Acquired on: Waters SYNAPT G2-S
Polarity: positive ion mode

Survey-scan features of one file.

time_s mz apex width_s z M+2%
129 367.268 9.6e1 13 - -
130 230.889 3.7e2 37 - -
130 161.092 2.3e2 20 - -
130 172.971 1.5e2 19 - -
130 105.026 1.3e2 10 - -
131 193.927 3.1e2 7 - -
131 199.176 2.1e2 9 - -
131 190.929 1.8e2 19 - -
132 179.060 1.9e2 18 - -
132 86.947 1.5e2 16 - -
132 112.046 1.0e2 13 - -
132 250.899 9.6e1 11 - -
133 200.142 4.5e2 35 - -
133 176.979 1.8e2 12 - -
133 109.964 1.8e2 14 - -
133 86.012 1.2e2 34 - -
133 204.960 8.8e1 17 - -
135 139.958 2.5e2 17 - -
135 229.139 2.2e2 10 - -
135 184.880 1.8e2 21 - -
135 130.961 1.3e2 13 - -
135 118.079 1.2e2 5 - -
135 105.063 9.2e1 7 - -
135 133.097 7.6e1 9 - -
136 192.945 2.1e2 22 - -
136 143.954 1.5e2 18 - -
136 112.964 1.5e2 11 - -
136 89.064 1.3e2 8 - -
136 101.932 8.0e1 6 - -
137 103.949 9.1e1 12 - -
140 241.881 2.4e2 20 - -
140 140.959 1.9e2 11 - -
140 207.984 1.8e2 21 - -
140 384.269 1.5e2 13 - -
141 151.919 3.6e2 6 - -
141 192.140 2.7e2 23 - -
141 214.137 2.2e2 8 - -
141 236.938 1.6e2 14 - -
141 213.886 1.6e2 7 - -
141 93.968 1.2e2 21 - -
141 142.119 9.7e1 12 - -
142 92.960 2.3e2 9 - -
142 140.062 1.8e2 25 - -
142 131.077 1.7e2 24 - -
142 78.978 1.6e2 21 - -
142 178.905 1.4e2 20 - -
142 258.884 1.3e2 6 - -
143 114.960 3.9e2 8 - -
143 170.975 3.5e2 7 - -
143 391.265 2.7e2 8 - -
143 114.977 1.0e2 12 - -
144 177.123 2.2e2 8 - -
144 429.249 1.8e2 54 - -
144 170.093 1.8e2 14 - -
144 138.982 1.7e2 8 - -
144 114.966 1.2e2 15 - -
145 161.090 2.4e2 32 - -
145 143.954 1.0e2 3 - -
145 145.027 8.8e1 15 - -
145 149.018 3.6e2 16 - -
145 86.946 1.8e2 27 - -
145 174.123 1.6e2 6 - -
145 368.277 1.5e2 12 - -
145 179.102 1.5e2 5 - -
145 201.884 1.5e2 30 - -
145 158.091 7.1e1 4 - -
146 193.926 3.8e2 4 - -
146 118.080 2.8e2 7 - -
146 192.143 2.5e2 7 - -
146 160.958 1.6e2 4 - -
147 175.108 1.4e2 7 - -
147 105.026 1.3e2 11 - -
148 142.958 3.2e2 35 - -
148 223.906 1.9e2 23 - -
148 176.977 1.2e2 14 - -
148 92.994 1.1e2 16 - -
149 116.970 2.6e2 10 - -
149 201.861 2.0e2 7 - -
149 407.242 1.9e2 9 - -
149 156.957 1.0e2 12 - -
149 109.963 9.0e1 7 - -
150 140.961 4.3e2 20 - -
150 95.966 4.0e2 13 - -
150 124.951 2.0e2 6 - -
150 275.888 8.0e1 18 - -
153 199.177 1.8e2 14 - -
153 272.879 1.7e2 9 - -
153 168.949 1.4e2 12 - -
153 219.932 1.3e2 11 - -
153 229.142 1.2e2 15 - -
153 116.925 1.0e2 11 - -
154 214.915 4.0e2 15 - -
154 413.274 2.2e2 18 - -
154 152.974 1.8e2 16 - -
154 202.891 1.3e2 9 - -
154 131.945 1.2e2 41 - -
156 195.908 4.8e2 13 - -
156 114.959 4.6e2 6 - -
156 197.125 3.0e2 21 - -
156 163.033 2.3e2 16 - -
156 177.945 1.8e2 17 - -
156 180.970 1.2e2 15 - -
156 162.930 1.2e2 17 - -
157 182.958 4.0e2 17 - -
157 284.295 3.3e2 28 - -
158 201.884 2.0e2 25 - -
158 138.965 1.9e2 10 - -
159 312.328 3.6e2 7 - -
159 173.927 2.0e2 15 - -
159 131.077 1.0e2 11 - -
160 96.966 2.6e2 8 - -
160 135.074 1.9e2 19 - -
160 214.138 1.7e2 13 - -
161 98.963 4.3e2 22 - -
161 136.925 3.6e2 10 - -
161 172.130 2.6e2 7 - -
161 192.142 2.3e2 8 - -
161 200.137 2.1e2 13 - -
161 258.885 2.1e2 10 - -
161 150.910 1.8e2 15 - -
161 160.958 1.5e2 14 - -
161 101.958 1.4e2 13 - -
161 228.230 1.3e2 9 - -
161 260.937 1.2e2 15 - -
163 99.962 2.5e2 29 - -
163 284.237 2.4e2 20 - -
163 293.109 2.3e2 6 - -
163 280.870 2.2e2 10 - -
163 114.961 2.1e2 15 - -
163 279.863 2.1e2 8 - -
163 140.955 1.4e2 11 - -
165 281.100 2.6e2 21 - -
165 190.929 2.2e2 18 - -
165 309.187 1.6e2 10 - -
165 391.267 1.5e2 20 - -
166 182.959 2.2e2 16 - -
167 268.912 2.5e2 10 - -
167 413.278 1.9e2 11 - -
167 222.123 1.8e2 32 - -
167 272.879 1.5e2 8 - -
167 193.913 1.4e2 6 - -
167 177.124 1.2e2 10 - -
168 125.980 3.0e2 6 - -
168 174.145 2.1e2 10 - -
168 127.950 1.6e2 25 - -
168 199.146 1.3e2 10 - -
168 152.975 1.3e2 17 - -
168 163.105 1.2e2 11 - -
169 181.928 3.0e2 6 - -
169 138.966 2.1e2 12 - -
169 124.950 1.5e2 18 - -
171 192.937 3.4e2 7 - -
171 142.954 2.1e2 20 - -
171 383.265 2.1e2 11 - -
171 229.138 1.9e2 18 - -
171 209.976 1.9e2 9 - -
171 114.955 1.3e2 17 - -
171 186.918 1.1e2 14 - -
171 164.124 9.0e1 7 - -
172 183.109 3.2e2 18 - -
172 131.924 3.1e2 5 - -
172 182.979 1.1e2 13 - -
172 218.863 1.0e2 9 - -
173 136.925 3.4e2 8 - -
173 209.925 2.8e2 17 - -
173 246.861 1.9e2 13 - -
173 176.979 1.6e2 15 - -
173 109.963 1.4e2 20 - -
174 192.944 2.8e2 11 - -
174 140.959 2.4e2 11 - -
174 105.026 2.1e2 23 - -
174 219.056 1.8e2 14 - -
174 179.984 9.8e1 7 - -
174 213.884 9.7e1 11 - -
174 179.102 9.3e1 9 - -
175 173.075 4.7e2 9 - -
175 241.881 2.1e2 25 - -
175 135.074 1.6e2 26 - -
175 144.987 1.4e2 20 - -
175 149.092 1.3e2 15 - -
175 140.062 1.3e2 36 - -
178 159.963 1.5e2 10 - -
178 279.863 1.1e2 12 - -
178 133.921 1.5e2 18 - -
179 301.077 4.7e2 17 - -
179 111.962 3.4e2 9 - -
179 429.251 2.0e2 14 - -
179 149.020 1.9e2 8 - -
181 284.293 3.3e2 14 - -
181 136.916 2.0e2 7 - -
181 98.966 1.4e2 10 - -
181 172.971 1.2e2 10 - -
181 90.970 8.1e1 4 - -
182 142.961 1.8e2 7 - -
182 258.883 1.6e2 7 - -
182 135.987 1.3e2 12 - -
183 223.903 1.8e2 16 - -
183 192.935 1.7e2 15 - -
183 177.123 1.6e2 13 - -
183 214.137 1.6e2 19 - -
183 226.896 9.8e1 12 - -
183 197.125 2.5e2 21 - -
183 184.880 2.2e2 13 - -
183 284.234 2.2e2 8 - -
183 413.272 1.9e2 10 - -
183 174.125 1.5e2 6 - -
183 174.143 1.4e2 5 - -
185 116.969 3.4e2 13 - -
185 219.933 2.5e2 13 - -
185 143.953 1.6e2 12 - -
185 367.271 1.2e2 10 - -
186 100.950 3.2e2 25 - -
186 150.909 1.3e2 12 - -
186 177.943 1.3e2 11 - -
186 144.993 7.4e1 10 - -
187 214.914 4.5e2 15 - -
187 171.144 4.4e2 36 - -
187 104.002 4.0e2 10 - -
187 219.054 2.1e2 6 - -
187 139.959 1.8e2 17 - -
187 302.078 1.7e2 11 - -
187 172.973 1.4e2 9 - -
189 214.912 2.8e2 9 - -
189 114.961 2.5e2 26 - -
189 122.054 2.4e2 10 - -
189 131.076 2.3e2 11 - -
189 138.958 2.3e2 36 - -
189 383.262 2.0e2 6 - -
189 193.924 1.9e2 20 - -
189 183.090 8.5e1 7 - -
191 384.270 1.5e2 11 - -
191 168.995 1.4e2 7 - -
191 307.862 9.8e1 7 - -
191 191.913 8.9e1 14 - -
192 182.957 4.1e2 4 - -
192 268.910 2.3e2 9 - -
192 168.950 2.0e2 15 - -
192 162.931 1.8e2 15 - -
192 220.932 1.7e2 12 - -
192 134.021 1.4e2 7 - -
192 190.937 9.7e1 9 - -
192 156.037 4.5e2 28 - -
192 166.953 2.6e2 10 - -
192 192.937 2.0e2 9 - -
192 224.893 9.7e1 7 - -
193 391.266 2.3e2 5 - -
193 92.961 1.7e2 11 - -
193 98.979 1.6e2 4 - -
193 187.122 1.5e2 8 - -
193 213.120 8.2e1 3 - -
193 92.994 7.2e1 11 - -
194 184.990 3.1e2 8 - -
194 246.862 2.2e2 12 - -
194 112.964 2.1e2 7 - -
194 174.146 2.0e2 17 - -
194 136.916 1.6e2 4 - -
194 101.958 1.5e2 11 - -
194 94.959 1.1e2 16 - -
195 429.249 2.2e2 5 - -
195 156.957 1.8e2 21 - -
195 133.095 1.3e2 5 - -
195 272.883 1.2e2 11 - -
196 284.293 2.4e2 5 - -
196 133.061 2.1e2 6 - -
197 98.965 2.5e2 25 - -
197 284.237 2.2e2 7 - -
197 241.884 1.9e2 8 - -
197 102.948 1.7e2 10 - -
197 311.204 1.7e2 9 - -
197 91.048 1.3e2 44 - -
197 250.118 8.5e1 8 - -
198 134.936 3.8e2 23 - -
198 95.967 3.4e2 27 - -
198 179.060 1.8e2 16 - -
198 70.935 1.6e2 8 - -
199 138.966 2.7e2 5 - -
199 413.276 2.5e2 25 - -
199 158.967 1.2e2 8 - -
200 284.296 4.1e2 11 - -
200 368.276 1.8e2 12 - -
200 160.959 1.6e2 10 - -
200 170.112 9.0e1 7 - -
200 149.091 8.2e1 12 - -
202 141.978 2.6e2 6 - -
202 181.928 2.2e2 14 - -
202 110.003 1.8e2 40 - -
202 201.144 8.5e1 10 - -
202 140.088 7.6e1 11 - -
202 307.860 7.6e1 9 - -
203 142.959 2.5e2 16 - -
203 154.977 1.8e2 9 - -
203 78.977 1.5e2 7 - -
203 182.024 1.4e2 12 - -
204 100.925 2.4e2 4 - -
204 175.107 1.5e2 13 - -
204 163.108 1.4e2 12 - -
204 97.954 1.3e2 8 - -
204 192.142 2.0e2 12 - -
204 86.946 2.0e2 23 - -
204 135.075 1.4e2 10 - -
206 312.328 3.4e2 6 - -
206 156.957 1.7e2 6 - -
206 122.054 1.7e2 19 - -
206 194.003 1.0e2 6 - -
206 174.145 1.9e2 17 - -
206 176.979 1.7e2 7 - -
206 150.908 1.6e2 9 - -
206 114.978 1.4e2 18 - -
206 159.111 1.3e2 8 - -
207 193.928 2.6e2 9 - -
207 112.964 2.0e2 6 - -
207 214.139 1.2e2 12 - -
208 140.961 3.5e2 8 - -
208 187.121 1.6e2 9 - -
208 190.938 9.2e1 6 - -
209 170.092 2.0e2 11 - -
209 125.981 1.7e2 11 - -
209 262.859 8.7e1 12 - -
210 246.862 2.8e2 11 - -
210 154.980 1.7e2 10 - -
210 182.187 1.5e2 6 - -
210 134.021 1.3e2 9 - -
210 232.890 1.2e2 10 - -
211 120.005 2.5e2 10 - -
211 162.933 1.8e2 12 - -
211 183.109 4.6e2 8 - -
211 200.139 3.6e2 9 - -
211 126.981 1.9e2 26 - -
211 105.027 1.9e2 25 - -
211 136.070 1.1e2 9 - -
212 149.019 2.4e2 11 - -
212 98.979 1.9e2 10 - -
212 195.912 1.4e2 7 - -
212 281.052 1.1e2 7 - -
215 98.961 1.1e2 8 - -
215 93.968 7.9e1 7 - -
216 118.081 2.7e2 8 - -
217 229.139 2.2e2 13 - -
217 181.104 1.4e2 11 - -
217 138.959 1.4e2 16 - -
217 92.993 1.3e2 11 - -
217 89.064 1.1e2 12 - -
217 194.115 4.2e2 3 - -
217 139.957 2.7e2 25 - -
217 172.129 2.2e2 20 - -
217 272.879 1.5e2 17 - -
217 116.971 1.5e2 6 - -
217 179.101 1.4e2 4 - -
217 92.960 9.2e1 6 - -
218 391.268 2.8e2 8 - -
218 219.932 2.4e2 6 - -
218 109.963 2.2e2 14 - -
218 70.935 1.1e2 9 - -
218 309.187 8.4e1 6 - -
219 195.908 2.7e2 23 - -
220 116.969 2.8e2 7 - -
220 142.956 2.7e2 18 - -
220 140.995 2.4e2 4 - -
220 192.936 2.4e2 10 - -
220 135.075 2.1e2 10 - -
220 110.002 1.8e2 6 - -
220 219.053 1.7e2 6 - -
221 78.977 2.5e2 8 - -
221 284.238 1.8e2 7 - -
221 184.881 1.4e2 8 - -
221 157.998 1.2e2 27 - -
222 139.983 4.3e2 7 - -
222 214.141 2.2e2 5 - -
222 209.979 1.2e2 7 - -
222 156.975 8.4e1 9 - -
223 214.916 3.2e2 9 - -
223 156.958 1.9e2 7 - -
223 216.096 1.5e2 13 - -
223 155.970 1.3e2 9 - -
223 127.950 1.2e2 12 - -
224 163.035 2.5e2 9 - -
224 136.925 2.3e2 9 - -
224 114.977 1.7e2 10 - -
224 274.881 9.8e1 10 - -
225 141.930 2.5e2 4 - -
225 133.059 1.1e2 16 - -
228 246.859 2.4e2 12 - -
228 429.251 2.3e2 8 - -
228 133.921 1.8e2 14 - -
228 182.186 1.6e2 9 - -
228 91.048 1.2e2 10 - -
228 384.272 1.1e2 10 - -
228 150.910 1.8e2 12 - -
228 94.959 1.6e2 16 - -
228 179.060 1.5e2 11 - -
228 70.935 9.8e1 7 - -
228 95.042 9.2e1 8 - -
229 170.974 4.7e2 6 - -
229 93.968 1.9e2 8 - -
230 190.930 2.8e2 8 - -
230 162.933 1.9e2 7 - -
230 317.054 1.0e2 7 - -
230 156.884 9.2e1 8 - -
231 104.002 3.7e2 18 - -
231 192.936 1.8e2 6 - -
